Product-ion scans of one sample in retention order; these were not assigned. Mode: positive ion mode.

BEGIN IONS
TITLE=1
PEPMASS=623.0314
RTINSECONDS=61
287.9464 55
289.9450 66
290.9284 44
329.9576 47
331.9530 116
333.9473 52
351.9594 95
353.9552 43
373.9630 51
393.9700 234
395.9658 47
413.9760 165
415.9709 150
455.9871 210
457.9831 62
475.9940 249
477.9883 397
478.9866 54
540.0057 999
541.0074 113
558.0165 338
623.0321 863
END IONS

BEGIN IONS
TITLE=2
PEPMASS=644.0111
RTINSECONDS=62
217.1647 52
265.9467 52
327.9161 61
330.9175 60
412.8257 56
445.1548 48
477.9908 61
478.2368 62
540.0026 72
582.0045 95
601.9657 48
602.0364 139
620.9611 48
640.9943 50
644.0132 999
END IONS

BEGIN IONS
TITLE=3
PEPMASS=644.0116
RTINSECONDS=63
213.1273 57
237.8815 57
255.9225 67
290.9313 61
306.8936 61
345.1136 92
473.9522 59
478.0081 54
538.0293 68
582.0414 68
602.0345 353
603.0277 65
637.9636 87
644.0115 999
END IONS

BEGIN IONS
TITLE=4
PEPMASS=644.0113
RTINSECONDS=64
168.0054 78
214.9967 71
290.9295 62
339.1321 65
373.9497 53
540.0001 145
542.0111 55
562.0142 125
602.0223 465
603.0210 154
644.0124 999
END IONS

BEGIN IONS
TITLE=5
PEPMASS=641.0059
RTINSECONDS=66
280.9815 55
291.1336 55
323.0359 60
353.0224 54
457.0081 58
561.9963 59
565.9481 60
601.9536 57
602.0251 999
603.0198 138
630.9562 77
631.0114 70
641.0110 159
END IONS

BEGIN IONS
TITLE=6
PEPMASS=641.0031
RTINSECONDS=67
231.9116 59
236.9814 83
304.9313 64
331.9455 59
404.8793 85
436.1194 62
537.1136 71
538.0380 60
540.0052 132
581.0633 78
601.9695 108
602.0226 999
603.0290 238
637.9827 69
641.0035 185
END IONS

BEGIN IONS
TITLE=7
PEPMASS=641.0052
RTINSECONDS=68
134.0500 49
203.0666 50
290.9908 73
352.9931 50
360.9991 56
381.9478 77
540.0002 75
582.0148 199
602.0266 999
603.0253 150
604.0392 125
641.0084 209
END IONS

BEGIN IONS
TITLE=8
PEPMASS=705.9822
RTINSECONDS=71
125.9992 51
307.1316 52
435.9759 95
516.9477 51
582.0161 93
602.0253 475
603.0212 86
622.0219 64
643.9234 67
644.0114 999
645.0154 194
685.9805 190
703.9792 105
705.9747 421
END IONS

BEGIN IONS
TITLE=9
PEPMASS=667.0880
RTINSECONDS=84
149.0720 19
267.0884 17
287.8746 18
316.9481 17
355.1743 20
363.8717 17
365.1187 21
393.9758 26
455.9878 26
477.9888 37
480.8998 18
480.9426 18
540.0062 124
558.0288 33
602.0310 35
622.0288 999
622.9342 27
623.0311 125
624.0181 27
626.5305 19
END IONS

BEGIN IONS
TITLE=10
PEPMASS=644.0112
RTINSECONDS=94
254.8524 40
303.1132 42
311.9361 44
318.1071 50
381.9722 50
393.9665 60
410.9470 42
478.0032 80
518.0106 63
519.9963 44
526.9603 47
542.0093 42
582.0133 165
602.0167 435
603.0174 65
637.9729 90
639.9867 52
644.0109 999
END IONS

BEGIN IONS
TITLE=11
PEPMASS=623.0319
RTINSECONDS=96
269.9366 44
287.9463 40
289.9424 73
311.9471 37
331.9538 118
333.9481 43
351.9594 87
353.9558 37
373.9606 38
393.9696 245
395.9656 42
413.9753 157
415.9708 138
455.9869 191
457.9830 63
475.9931 225
477.9886 392
478.9872 48
540.0051 999
541.0076 116
558.0156 347
623.0312 909
END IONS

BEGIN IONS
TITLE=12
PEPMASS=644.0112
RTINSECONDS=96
182.0824 55
192.9989 45
199.0266 45
208.0602 48
226.9300 53
257.0415 68
304.1005 47
311.9511 68
331.9435 47
357.1396 55
371.9630 49
397.9960 55
400.8474 71
455.9657 49
518.0004 67
583.0172 56
601.9691 57
602.0269 340
603.0403 90
622.0289 81
639.9720 50
644.0114 999
END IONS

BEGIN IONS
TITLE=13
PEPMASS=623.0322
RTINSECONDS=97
269.9372 45
287.9468 51
289.9419 69
290.9267 48
331.9528 128
333.9484 46
351.9587 92
353.9548 45
373.9639 46
393.9694 240
395.9663 46
413.9743 162
415.9717 147
455.9870 213
457.9826 68
475.9923 236
477.9883 401
540.0054 999
541.0080 126
558.0154 340
559.0199 44
623.0318 891
END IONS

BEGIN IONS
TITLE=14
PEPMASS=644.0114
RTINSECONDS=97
224.9897 55
332.9345 50
332.9874 68
348.0017 61
391.0467 47
406.8336 50
418.9690 45
455.9808 51
518.0034 46
540.0162 114
582.0123 65
597.9524 46
602.0281 789
603.0218 111
641.5001 105
644.0151 999
END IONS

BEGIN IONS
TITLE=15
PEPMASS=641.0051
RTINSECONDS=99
204.9672 44
315.1100 41
331.0099 58
352.0100 38
395.0021 44
399.0052 48
447.9088 41
474.8131 41
593.5634 45
602.0210 999
602.9567 54
603.0278 179
604.0074 42
640.9971 156
END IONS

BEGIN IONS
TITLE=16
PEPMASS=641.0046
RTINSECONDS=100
290.9845 47
320.3916 48
330.9867 56
415.9654 43
439.0863 46
480.8524 51
518.0015 76
540.0084 60
558.0262 58
582.0142 107
601.9622 78
602.0191 999
602.9865 73
603.0311 52
END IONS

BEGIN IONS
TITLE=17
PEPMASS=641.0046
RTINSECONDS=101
164.9199 39
186.9715 37
348.1629 33
393.9703 37
401.0223 34
469.8821 32
491.1018 35
518.0109 41
540.0057 78
582.0199 52
602.0212 999
602.9599 37
603.0340 81
641.0067 105
END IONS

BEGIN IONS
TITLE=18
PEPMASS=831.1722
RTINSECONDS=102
208.1353 86
209.1235 165
210.0771 59
210.1190 58
210.1484 999
211.1513 121
228.9201 74
247.0903 101
364.9931 57
540.9309 61
622.0454 78
644.0138 246
645.0084 55
702.7652 66
829.0291 64
END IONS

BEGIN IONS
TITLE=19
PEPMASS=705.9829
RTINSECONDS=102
204.1409 82
244.0580 68
380.8858 58
518.0043 80
529.1558 58
538.0092 77
539.9953 94
582.0090 78
594.1620 75
601.9595 70
602.0249 490
617.9511 67
619.9568 71
622.0297 162
644.0068 999
645.0076 163
665.9691 76
666.9598 80
678.0134 69
680.2010 69
685.9933 244
705.9800 530
END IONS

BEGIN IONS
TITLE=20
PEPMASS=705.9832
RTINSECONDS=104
120.9852 56
143.9959 81
373.2235 56
401.0795 61
406.5008 78
440.0019 56
443.0422 72
455.9941 77
497.9888 61
518.0156 98
538.0102 62
582.0244 165
602.0220 370
618.9943 61
622.0330 154
644.0143 999
644.9933 90
646.0350 96
650.8062 64
657.9794 59
685.9844 112
705.9769 655
END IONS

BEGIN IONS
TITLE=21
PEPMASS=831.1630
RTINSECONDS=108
208.1263 76
209.1170 59
210.1466 999
211.0974 72
247.0912 125
604.9070 81
622.0200 77
644.0137 292
677.9796 68
705.9908 55
747.0300 70
788.9947 58
829.0506 110
END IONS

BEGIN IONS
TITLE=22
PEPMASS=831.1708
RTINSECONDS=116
156.9977 55
206.0757 58
208.1306 194
209.1226 92
210.1471 999
210.9724 85
211.0612 55
211.1504 107
247.0853 82
380.8471 55
460.8629 56
462.9869 69
601.9337 63
602.0221 70
607.9272 56
622.0256 113
644.0150 296
747.0281 58
END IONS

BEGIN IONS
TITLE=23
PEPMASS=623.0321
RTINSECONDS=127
269.9376 44
287.9475 54
289.9426 68
290.9278 41
291.9378 43
331.9532 138
351.9590 84
353.9536 46
373.9645 42
393.9693 232
413.9758 159
415.9716 162
455.9865 190
457.9825 64
475.9923 245
477.9886 401
478.9886 43
540.0052 999
541.0079 107
558.0162 353
559.0192 41
623.0322 938
END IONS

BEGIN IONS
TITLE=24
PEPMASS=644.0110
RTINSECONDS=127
155.0206 45
397.9702 48
453.9940 52
500.9516 49
502.9539 51
518.0041 67
519.9997 62
542.0060 49
582.0148 89
583.0127 45
602.0233 448
637.9761 98
639.9725 58
640.9805 67
644.0127 999
END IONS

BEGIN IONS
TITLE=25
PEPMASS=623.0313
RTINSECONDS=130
287.9468 45
289.9434 65
291.9393 40
329.9564 40
331.9531 124
333.9481 43
351.9580 90
353.9554 49
373.9624 42
393.9684 227
395.9653 41
413.9756 160
415.9710 156
455.9864 200
457.9821 65
475.9918 227
477.9880 376
478.9866 42
540.0047 999
541.0069 103
558.0151 343
623.0303 904
END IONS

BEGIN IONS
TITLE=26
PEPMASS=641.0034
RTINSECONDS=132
359.9560 55
416.8091 60
475.8395 50
479.1207 52
497.0117 54
510.1340 51
520.8447 53
539.9937 96
582.0276 71
601.9558 58
602.0208 999
603.0184 86
606.1773 60
END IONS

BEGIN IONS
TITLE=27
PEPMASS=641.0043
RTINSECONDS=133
213.1048 69
345.0400 56
354.9594 58
373.9672 81
415.0788 57
429.0931 56
444.1720 60
477.1646 61
498.9485 66
540.0105 118
562.0170 66
602.0193 999
603.0231 241
604.0256 88
END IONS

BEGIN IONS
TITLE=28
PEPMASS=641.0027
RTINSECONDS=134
240.0009 55
248.8083 53
269.0712 60
284.9440 50
328.9791 59
338.0040 60
339.0495 79
398.9566 51
509.1030 63
538.0272 72
539.9930 67
549.1378 65
582.0180 114
593.9611 60
602.0157 999
602.9822 83
603.0261 161
604.0326 67
619.9490 60
622.0386 100
639.1063 60
641.0098 156
END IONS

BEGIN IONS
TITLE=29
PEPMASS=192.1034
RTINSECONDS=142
106.0710 42
107.0537 29
107.0783 60
108.0868 86
109.0977 15
116.9734 15
117.0642 17
125.9743 23
134.0646 149
135.0493 32
148.0793 14
149.0503 19
149.0846 98
150.0953 432
151.0955 25
164.0695 17
165.0745 14
174.0947 66
181.0444 19
181.0766 96
190.1098 14
192.1024 999
END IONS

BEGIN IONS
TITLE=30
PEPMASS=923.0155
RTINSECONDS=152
159.0101 12
180.0671 12
185.9554 22
186.0392 12
221.0877 12
226.0161 14
299.0902 12
300.9409 10
301.0357 30
301.0741 999
302.0751 108
303.0727 60
319.0934 19
323.0562 14
644.0152 16
689.8589 11
765.0831 11
908.2826 11
923.0095 183
END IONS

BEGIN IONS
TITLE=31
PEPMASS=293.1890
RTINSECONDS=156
102.0968 397
108.0992 34
123.1213 306
128.1112 30
135.1224 30
137.0632 26
143.0886 45
145.0542 191
146.0494 37
184.1729 32
193.1409 66
197.1232 31
202.1087 999
203.1100 103
204.1154 35
215.0050 26
222.1193 26
237.9724 27
258.1051 29
271.0781 26
284.1881 49
291.1474 26
END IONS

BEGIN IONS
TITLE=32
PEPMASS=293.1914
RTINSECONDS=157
102.0976 417
123.1206 261
128.1116 74
131.0923 30
137.0635 28
145.0528 285
145.1030 29
146.0562 44
162.0809 64
165.0625 35
184.1122 32
191.0578 36
202.0739 28
202.1082 999
203.1106 148
204.1197 57
205.0314 33
228.1188 43
246.1521 29
247.0860 34
283.1924 28
284.1801 28
END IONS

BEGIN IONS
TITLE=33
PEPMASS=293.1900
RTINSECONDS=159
101.0270 53
102.0958 274
103.1013 46
107.0657 36
123.1197 205
124.1210 45
129.1026 41
135.0087 35
144.0676 42
145.0526 256
146.0582 34
162.0811 52
170.1216 33
193.1376 60
202.1100 999
203.0852 34
203.1106 82
207.0545 45
228.1245 65
234.9660 35
268.9391 49
286.9647 35
END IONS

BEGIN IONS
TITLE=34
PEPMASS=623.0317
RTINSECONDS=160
287.9486 41
289.9448 67
290.9281 39
329.9572 44
331.9534 123
351.9583 82
353.9557 42
373.9649 45
391.9714 39
393.9698 241
395.9666 45
413.9753 153
415.9709 137
455.9856 206
457.9819 76
475.9930 231
477.9885 411
478.9832 42
540.0052 999
541.0067 116
558.0163 359
623.0317 981
END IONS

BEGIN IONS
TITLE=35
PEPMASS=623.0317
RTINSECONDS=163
289.9435 54
290.9284 46
291.9380 39
329.9594 47
331.9538 124
351.9598 73
353.9558 46
373.9644 45
393.9698 224
395.9684 44
413.9757 130
415.9712 131
455.9867 213
457.9854 58
475.9934 236
477.9885 393
478.9876 40
540.0051 969
541.0112 114
558.0161 352
559.0209 41
623.0322 999
END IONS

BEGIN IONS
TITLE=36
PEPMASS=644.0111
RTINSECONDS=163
158.0995 57
158.9707 66
199.1413 62
216.0739 66
233.1336 54
246.8594 59
256.0999 54
267.0771 61
287.9566 62
371.2051 59
391.9670 55
437.9872 64
455.9846 76
484.9801 57
540.0103 107
558.0217 60
602.0265 619
603.0447 188
614.1172 68
637.9780 179
639.9645 109
644.0145 999
END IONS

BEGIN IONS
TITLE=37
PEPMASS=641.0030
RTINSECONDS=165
102.0949 43
125.9992 50
247.9254 44
259.0906 41
347.1341 43
379.8353 42
394.0575 45
445.0825 53
518.0049 53
527.1594 40
541.0187 46
559.8229 38
562.0141 42
582.0155 169
587.1343 47
597.3343 39
602.0263 999
603.0305 112
604.0212 57
619.9221 42
622.0471 39
637.9836 45
END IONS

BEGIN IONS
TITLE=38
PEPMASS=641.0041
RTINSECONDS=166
213.1023 44
247.0793 48
295.1764 45
299.1577 43
300.9760 42
373.9492 42
374.9590 60
383.2583 41
416.1826 52
435.9759 50
448.1120 49
475.9949 49
522.2435 44
540.0034 69
582.0300 58
599.9532 42
602.0243 999
603.0243 234
604.0028 81
622.0226 45
END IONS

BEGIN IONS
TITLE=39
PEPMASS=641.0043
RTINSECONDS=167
130.0530 55
136.0444 72
258.1460 60
267.1645 67
301.0296 57
332.9846 77
343.0856 56
343.1990 74
369.1895 60
382.1628 57
403.0840 57
455.9868 60
488.2513 59
501.9694 68
517.9977 69
540.0082 121
582.0043 67
601.8381 85
602.0233 999
603.0175 153
639.2334 58
641.0102 71
END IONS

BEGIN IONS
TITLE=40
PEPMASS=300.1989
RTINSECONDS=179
95.0893 77
99.0536 74
102.0963 847
103.0981 52
115.0443 58
121.0685 67
123.1211 309
124.1239 101
143.1221 95
145.0517 299
156.1433 56
159.0645 168
176.0905 59
202.0763 63
202.1092 999
203.1118 185
216.1239 847
217.1174 55
227.1375 104
231.0496 50
273.0739 64
298.1316 51
END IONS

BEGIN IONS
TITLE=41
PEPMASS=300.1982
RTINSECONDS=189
95.0923 163
119.0924 113
123.0872 112
131.0900 111
135.0886 133
139.1149 142
149.0999 171
157.1060 135
159.0714 147
173.1350 141
175.0730 156
189.1286 104
199.1119 190
201.1388 119
202.1113 270
203.0750 159
216.1238 111
217.1231 262
221.0837 999
235.1369 113
245.1182 105
263.1275 181
END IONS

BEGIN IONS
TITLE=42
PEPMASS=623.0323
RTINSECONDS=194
287.9473 42
289.9436 67
290.9275 40
291.9384 40
329.9574 39
331.9543 121
351.9593 92
353.9526 44
373.9623 35
393.9692 225
395.9647 35
413.9747 139
415.9716 128
455.9865 212
457.9826 68
475.9929 223
477.9881 388
478.9869 38
540.0051 999
541.0083 120
558.0165 331
623.0312 895
END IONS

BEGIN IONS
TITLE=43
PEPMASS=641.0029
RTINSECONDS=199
125.9966 85
176.0246 66
224.1138 63
289.1243 54
369.1987 56
382.9842 54
385.2309 53
387.2035 56
415.2894 54
456.0027 77
465.0874 56
477.9878 65
540.0065 70
582.0336 135
601.9421 115
602.0253 999
603.0233 175
619.9553 55
631.0099 59
641.0065 182
END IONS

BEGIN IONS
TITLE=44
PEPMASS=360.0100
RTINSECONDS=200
97.0321 54
134.1111 54
135.0851 54
141.0957 84
175.0913 50
191.0300 50
199.1814 69
203.0683 999
204.0713 68
207.0967 46
215.0605 105
217.1053 44
217.1527 40
221.0699 52
228.0524 42
233.0705 83
237.0662 75
244.1458 52
251.0795 64
269.0782 52
276.9026 45
315.1540 125
END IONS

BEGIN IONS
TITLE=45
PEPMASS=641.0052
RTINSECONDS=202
173.1288 77
176.0735 57
225.9619 55
268.1554 57
293.1171 58
347.0621 52
382.7065 87
413.2506 55
433.1457 88
445.0991 65
455.9715 53
517.9991 51
520.0051 59
526.9084 60
568.3189 55
582.0047 77
583.1339 55
601.9264 57
602.0213 999
603.0146 208
622.0464 57
641.0067 134
END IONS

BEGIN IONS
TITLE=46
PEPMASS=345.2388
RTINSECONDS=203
112.1182 37
114.1318 999
115.1339 86
120.0855 236
121.0862 32
156.1140 38
175.1195 194
176.1221 38
185.1070 81
189.1317 39
203.1230 40
223.1334 34
233.1649 227
234.1658 36
239.1535 37
243.1782 67
262.1661 80
271.1750 126
280.0515 31
288.2051 179
289.1862 37
342.2661 35
END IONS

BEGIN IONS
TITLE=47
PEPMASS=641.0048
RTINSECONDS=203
175.0405 49
188.1692 52
226.1152 43
227.0971 54
229.1534 50
261.1102 61
262.9520 45
267.9434 50
285.1356 53
325.1057 71
392.1456 46
433.0393 43
455.9829 47
582.0267 90
601.8550 45
601.9518 53
602.0226 999
603.0333 202
619.9730 56
622.0140 46
637.9299 50
641.0044 219
END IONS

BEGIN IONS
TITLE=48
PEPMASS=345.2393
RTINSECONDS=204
103.0589 24
113.1104 20
114.0979 22
114.1323 999
115.1348 33
116.0770 18
120.0843 160
121.0935 27
142.0920 18
175.1202 163
176.1279 37
184.0808 18
185.1061 100
199.1601 21
225.1614 20
233.0788 26
233.1652 206
234.1688 48
239.1354 23
261.1612 85
271.1798 64
288.2004 90
END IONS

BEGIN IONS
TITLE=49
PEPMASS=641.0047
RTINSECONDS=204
208.0540 58
232.1113 62
259.1360 63
271.0815 55
277.2150 58
290.1782 55
315.0814 57
376.8910 65
378.9120 58
393.2161 56
429.0629 56
467.3444 53
495.0817 59
506.2089 69
518.0045 56
540.0037 179
555.0004 56
562.0135 57
582.0307 105
602.0207 999
603.0331 185
604.0310 73
END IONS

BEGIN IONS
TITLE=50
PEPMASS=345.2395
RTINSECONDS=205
103.0591 27
114.1055 87
114.1323 999
115.1347 111
116.0744 33
120.0845 241
142.0929 69
152.0927 30
156.0922 33
156.1190 73
158.0994 33
168.1077 28
175.1208 258
176.1441 31
185.1063 147
221.1192 31
233.1655 368
234.1594 43
261.1631 109
271.1745 74
288.2028 145
343.2052 43
END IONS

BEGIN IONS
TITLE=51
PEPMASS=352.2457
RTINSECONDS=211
100.1181 97
114.1090 51
114.1316 443
115.1343 50
120.0880 110
121.0950 32
128.1337 30
132.0865 144
133.0871 39
147.0970 28
169.0781 30
170.1307 38
171.1184 28
175.1227 38
185.1037 56
192.1040 999
193.1074 75
216.1254 33
230.1333 47
233.1703 108
234.1692 42
261.1530 28
END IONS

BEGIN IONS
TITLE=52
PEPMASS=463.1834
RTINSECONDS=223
116.0807 40
137.0668 37
179.1322 32
182.8898 34
187.0889 35
199.0368 129
204.9292 38
213.1340 33
245.0775 35
250.1785 31
277.0587 31
282.9381 36
287.1355 78
323.0259 37
351.9674 35
371.1632 32
385.8124 40
419.1522 35
438.1142 32
447.1437 37
448.1523 53
463.1808 999
END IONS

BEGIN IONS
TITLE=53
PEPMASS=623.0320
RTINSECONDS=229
269.9383 47
289.9434 72
311.9482 39
329.9570 39
331.9527 100
351.9591 89
353.9542 48
373.9639 44
393.9699 216
395.9647 47
413.9749 149
415.9723 141
455.9857 200
457.9813 63
475.9917 231
477.9882 402
478.9869 44
540.0051 999
541.0078 114
558.0157 336
559.0179 46
623.0309 889
END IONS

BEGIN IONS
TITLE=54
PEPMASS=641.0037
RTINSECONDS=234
142.9435 41
184.0739 88
305.7466 41
334.1295 41
392.9622 52
429.2003 58
443.1042 47
455.9902 57
480.9825 45
483.2570 46
485.1041 48
497.2045 53
504.2841 51
510.0527 41
517.0479 45
518.0042 75
540.0053 80
582.0244 85
602.0196 999
603.0278 199
603.1926 41
603.6341 64
END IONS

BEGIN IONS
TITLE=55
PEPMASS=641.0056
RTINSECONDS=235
109.1070 44
274.0875 46
295.0547 56
318.9964 49
372.1437 42
396.8870 49
436.9984 42
440.0645 42
473.0038 44
510.8363 49
525.0047 47
528.8801 45
540.0012 60
541.0024 65
542.0171 45
562.0115 67
582.0114 56
601.9343 47
602.0200 999
603.0231 177
605.2889 49
641.0114 295
END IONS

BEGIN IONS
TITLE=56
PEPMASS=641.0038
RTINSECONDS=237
184.0741 46
184.1172 38
204.9769 42
259.1358 62
269.9357 41
273.1027 52
292.9479 38
308.1456 47
310.9874 38
353.0861 49
373.1295 41
381.1678 40
435.0367 38
446.7222 38
495.0910 41
540.0098 87
551.2309 38
578.2603 44
602.0255 999
603.0128 120
604.0119 38
640.9974 155
END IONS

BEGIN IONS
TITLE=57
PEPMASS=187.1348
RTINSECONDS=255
95.0921 121
105.0724 34
127.0832 39
128.9371 37
141.1304 999
142.1337 102
END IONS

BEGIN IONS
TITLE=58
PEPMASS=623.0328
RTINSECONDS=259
269.9377 45
287.9470 43
289.9439 63
290.9287 40
331.9532 118
333.9494 43
351.9603 88
353.9555 45
373.9640 40
393.9694 220
413.9762 142
415.9727 140
455.9878 202
457.9839 61
475.9927 231
477.9886 377
478.9915 49
540.0062 999
541.0078 112
558.0168 342
559.0206 50
623.0323 932
END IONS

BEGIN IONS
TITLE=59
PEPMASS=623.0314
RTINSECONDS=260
269.9377 41
287.9484 41
289.9434 71
329.9586 40
331.9536 120
351.9590 86
352.9441 44
353.9539 50
373.9642 57
393.9704 221
395.9656 38
413.9776 159
415.9722 158
455.9867 200
457.9816 69
475.9930 223
477.9887 416
478.9869 50
540.0059 999
541.0084 125
558.0161 369
623.0321 948
END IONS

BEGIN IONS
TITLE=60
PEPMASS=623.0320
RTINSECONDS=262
269.9372 42
287.9487 41
289.9443 72
290.9291 39
291.9393 41
331.9541 115
333.9490 40
351.9593 93
373.9640 43
393.9695 214
413.9772 136
415.9722 140
455.9866 182
457.9851 57
475.9947 217
477.9885 368
478.9879 54
540.0055 953
541.0090 112
558.0164 351
559.0196 38
623.0322 999
END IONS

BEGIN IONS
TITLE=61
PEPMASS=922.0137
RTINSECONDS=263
176.9279 17
179.0679 14
210.1095 13
221.1190 14
289.0749 19
299.1710 15
303.1109 15
305.1760 139
306.9686 14
396.0931 13
465.0312 14
607.2117 16
613.1746 17
644.0239 32
677.9967 25
681.6607 13
707.9949 17
778.9409 14
786.1334 14
789.9714 19
919.2717 13
922.0164 999
END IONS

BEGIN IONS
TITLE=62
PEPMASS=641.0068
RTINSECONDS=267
176.0430 83
183.0350 81
221.1170 68
268.0973 88
299.0868 69
304.0917 79
312.8306 57
320.0892 62
320.9946 71
322.9859 73
332.9927 68
387.2014 63
413.9852 65
433.9807 61
524.2516 59
539.9982 67
582.0154 186
601.9678 113
602.0233 999
603.0283 194
603.2148 63
641.0084 135
END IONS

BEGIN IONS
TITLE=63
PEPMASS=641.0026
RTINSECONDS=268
147.0467 82
177.0551 92
208.0640 49
209.1209 56
232.1745 52
296.0922 72
309.1147 50
333.2076 53
342.1530 70
361.1006 49
374.1212 49
388.2521 75
456.0062 71
542.0130 122
582.0149 135
584.0825 52
601.9515 83
602.0225 999
602.9872 76
603.0321 145
604.0218 61
640.9977 95
END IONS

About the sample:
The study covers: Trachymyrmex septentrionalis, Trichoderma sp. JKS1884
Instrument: maXis
Run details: treatment: PBS control; time: day 4; material: ants; extract: dichloromethane:methanol 2:1
Title: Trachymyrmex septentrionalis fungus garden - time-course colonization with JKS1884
